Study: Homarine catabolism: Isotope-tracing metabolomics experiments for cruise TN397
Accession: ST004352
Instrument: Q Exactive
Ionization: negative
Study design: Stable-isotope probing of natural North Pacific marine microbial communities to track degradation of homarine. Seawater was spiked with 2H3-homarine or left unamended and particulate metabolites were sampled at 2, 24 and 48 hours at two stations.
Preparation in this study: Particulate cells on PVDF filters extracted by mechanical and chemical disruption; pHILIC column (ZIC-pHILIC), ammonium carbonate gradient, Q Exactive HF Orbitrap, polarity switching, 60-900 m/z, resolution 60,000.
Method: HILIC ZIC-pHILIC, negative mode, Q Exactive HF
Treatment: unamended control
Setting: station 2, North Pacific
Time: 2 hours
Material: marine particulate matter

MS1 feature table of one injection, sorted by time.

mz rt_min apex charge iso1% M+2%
150.030 9.47 5.4e4 - - -
178.062 9.47 5.2e4 - - -
188.093 9.47 5.1e4 - - -
123.030 9.47 5.1e4 - - -
169.051 9.47 5.1e4 - - -
193.073 9.47 5.0e4 - - -
158.072 9.47 4.7e4 - - -
191.057 9.47 4.6e4 - - -
93.020 9.47 4.5e4 - - -
174.067 9.47 4.4e4 - - -
213.055 9.47 4.4e4 - - -
156.041 9.47 4.2e4 - - -
205.073 9.47 3.9e4 - - -
123.067 9.47 3.8e4 - - -
172.028 9.48 1.4e5 - - -
96.921 9.48 8.0e4 - - -
151.062 9.48 6.8e4 - - -
94.040 9.48 5.8e4 - - -
176.023 9.48 3.9e4 - - -
196.065 9.50 1.6e5 - - -
74.961 9.50 4.2e4 - - -
61.998 9.51 7.0e4 - - -
61.036 9.53 5.9e4 - - -
61.027 9.56 5.4e4 - - -
213.089 9.56 5.0e4 - - -
114.055 9.58 1.6e5 - - -
286.912 9.58 1.1e5 - - -
232.925 9.59 5.9e4 - - -
257.939 9.61 2.0e5 - - -
94.924 9.62 3.8e5 - - -
248.053 9.62 2.4e5 - - -
288.909 9.62 6.4e4 - - -
152.995 9.64 2.1e5 - - -
96.921 9.65 8.0e4 - - -
174.025 9.65 4.9e4 - - -
156.997 9.67 1.1e5 - - -
318.061 9.69 5.7e4 - - -
282.084 9.69 5.5e4 - - -
97.018 9.69 4.4e4 - - -
78.918 9.70 3.4e5 - - -
122.035 9.70 2.0e5 - - -
215.009 9.70 3.8e4 - - -
135.030 9.72 5.2e4 - - -
213.089 9.72 4.5e4 - - -
174.067 9.72 3.9e4 - - -
214.081 9.73 4.8e4 - - -
180.066 9.75 6.4e4 - - -
108.901 9.75 3.9e4 - - -
116.001 9.76 4.2e4 - - -
194.803 9.78 4.9e4 - - -
118.040 9.80 2.0e5 - - -
185.083 9.83 4.5e4 - - -
80.024 9.84 8.2e4 - - -
187.097 9.84 6.5e4 - - -
137.046 9.84 4.1e4 - - -
150.055 9.86 5.7e4 - - -
450.140 9.87 2.9e5 1 19 31
412.148 9.87 7.5e4 - - -
414.163 9.89 1.7e5 1 20 -
99.019 9.89 1.1e5 - - -
280.060 9.89 4.8e4 - - -
91.029 9.92 3.4e5 - - -
61.001 9.93 1.8e5 - - -
125.945 9.93 1.1e5 - - -
110.925 9.95 2.2e5 - - -
105.018 9.96 1.0e5 - - -
201.078 10.01 4.1e4 - - -
138.030 10.01 4.1e4 - - -
87.971 10.03 3.2e5 - - -
185.083 10.03 5.0e4 - - -
292.070 10.03 3.8e4 - - -
125.945 10.04 9.4e4 - - -
143.045 10.04 6.7e4 - - -
99.019 10.06 1.1e5 - - -
204.037 10.06 5.6e4 - - -
94.004 10.06 4.7e4 - - -
73.016 10.06 3.9e4 - - -
253.093 10.07 1.5e5 - - -
155.011 10.07 1.2e5 - - -
202.040 10.07 8.2e4 - - -
164.038 10.07 4.7e4 - - -
61.017 10.09 1.7e5 - - -
159.077 10.09 3.8e4 - - -
166.063 10.10 1.0e5 - - -
99.019 10.13 7.1e4 - - -
126.903 10.17 8.9e4 - - -
74.939 10.20 4.1e5 - - -
167.012 10.20 2.7e5 - - -
96.985 10.21 3.8e4 - - -
61.017 10.23 2.6e5 - - -
187.061 10.23 7.6e4 - - -
112.984 10.23 5.0e4 - - -
97.018 10.23 4.4e4 - - -
99.008 10.24 4.1e4 - - -
144.969 10.29 2.0e5 - - -
94.924 10.31 3.6e5 - - -
122.035 10.32 1.6e5 - - -
123.055 10.32 7.0e4 - - -
110.925 10.37 3.3e5 - - -
327.120 10.37 2.1e5 1 13 -
